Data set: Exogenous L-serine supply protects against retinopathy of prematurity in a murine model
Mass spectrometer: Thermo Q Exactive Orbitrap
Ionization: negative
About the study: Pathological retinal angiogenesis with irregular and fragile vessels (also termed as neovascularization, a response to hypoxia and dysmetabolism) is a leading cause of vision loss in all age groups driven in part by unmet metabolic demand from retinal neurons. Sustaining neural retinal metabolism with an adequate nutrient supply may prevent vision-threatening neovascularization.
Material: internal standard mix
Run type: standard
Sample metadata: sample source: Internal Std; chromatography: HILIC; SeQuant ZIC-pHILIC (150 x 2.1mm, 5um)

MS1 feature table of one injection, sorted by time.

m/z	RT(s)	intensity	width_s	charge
109.003	345	1.3e4	26	-
153.065	345	1.3e4	17	-
162.041	345	1.2e4	66	-
69.917	345	1.1e4	25	-
135.970	345	8.9e3	20	-
82.048	345	8.8e3	9	-
78.353	345	7.5e3	44	-
187.214	345	7.4e3	30	-
107.015	347	2.7e4	18	-
78.384	347	1.3e4	49	-
203.067	347	1.2e4	78	-
281.114	347	9.7e3	81	-
217.091	347	9.5e3	44	-
218.975	347	9.2e3	9	-
201.096	347	8.7e3	16	-
100.680	347	8.4e3	16	-
178.097	347	7.6e3	13	-
827.884	347	7.6e3	9	-
106.099	347	7.6e3	8	-
221.103	348	9.7e3	18	-
252.088	348	7.8e3	15	-
132.031	348	6.2e3	18	-
121.027	349	1.7e4	40	-
198.864	351	9.0e3	18	-
184.069	351	8.4e3	36	-
197.992	351	7.3e3	7	-
89.023	352	1.2e4	18	-
100.680	352	1.0e4	18	-
239.067	352	9.6e3	29	-
157.313	352	8.7e3	112	-
906.111	352	8.5e3	9	-
213.096	352	7.4e3	11	-
256.119	352	6.8e3	12	-
279.110	352	6.7e3	12	-
94.963	353	2.1e4	25	-
125.054	355	9.1e3	28	-
135.030	356	3.6e4	11	-
88.489	357	9.9e3	50	-
231.087	357	9.6e3	26	-
106.003	357	7.7e3	9	-
327.190	358	6.2e3	8	-
121.028	360	1.5e4	49	-
216.921	360	7.3e3	17	-
243.005	361	1.4e4	16	-
259.094	361	1.0e4	25	-
297.243	361	9.3e3	9	-
311.294	361	8.7e3	13	-
462.302	361	8.2e3	37	-
323.167	361	7.5e3	16	-
188.020	362	9.4e3	16	-
183.010	362	9.3e3	52	-
126.066	362	9.1e3	14	-
109.003	362	8.6e3	12	-
159.885	362	8.4e3	16	-
254.905	362	8.3e3	8	-
69.917	362	8.1e3	40	-
129.091	362	7.9e3	12	-
309.152	362	6.8e3	20	-
115.039	364	3.3e4	18	-
78.385	364	1.1e4	32	-
135.019	364	1.1e4	55	-
335.901	364	9.4e3	26	-
241.001	364	9.2e3	11	-
276.099	364	7.5e3	53	-
827.891	364	7.1e3	9	-
76.956	364	5.9e3	22	-
93.045	365	2.5e4	30	-
178.097	365	1.2e4	16	-
244.119	365	1.2e4	50	-
221.103	365	9.0e3	24	-
150.049	365	8.3e3	17	-
284.125	365	7.6e3	22	-
242.078	365	7.6e3	17	-
906.110	365	7.6e3	33	-
163.111	365	7.4e3	15	-
97.051	365	6.5e3	11	-
206.103	365	5.9e3	12	-
173.008	366	1.1e4	19	-
78.353	366	6.3e3	25	-
107.055	368	2.5e4	16	-
166.097	368	7.8e3	9	-
183.030	369	9.4e3	25	-
153.029	369	9.3e3	12	-
116.958	369	9.2e3	52	-
191.106	369	8.8e3	36	-
278.115	370	1.8e4	22	-
141.019	370	1.6e4	11	-
110.023	370	1.3e4	47	-
110.071	370	1.2e4	36	-
156.030	370	1.2e4	20	-
254.115	370	1.2e4	41	-
203.075	370	1.2e4	68	-
159.008	370	1.1e4	19	-
236.093	370	1.1e4	12	-
167.035	370	1.1e4	20	-
109.019	370	9.4e3	74	-
202.108	370	9.1e3	7	-
209.082	370	7.8e3	36	-
204.912	370	7.5e3	14	-
107.055	372	3.4e4	36	-
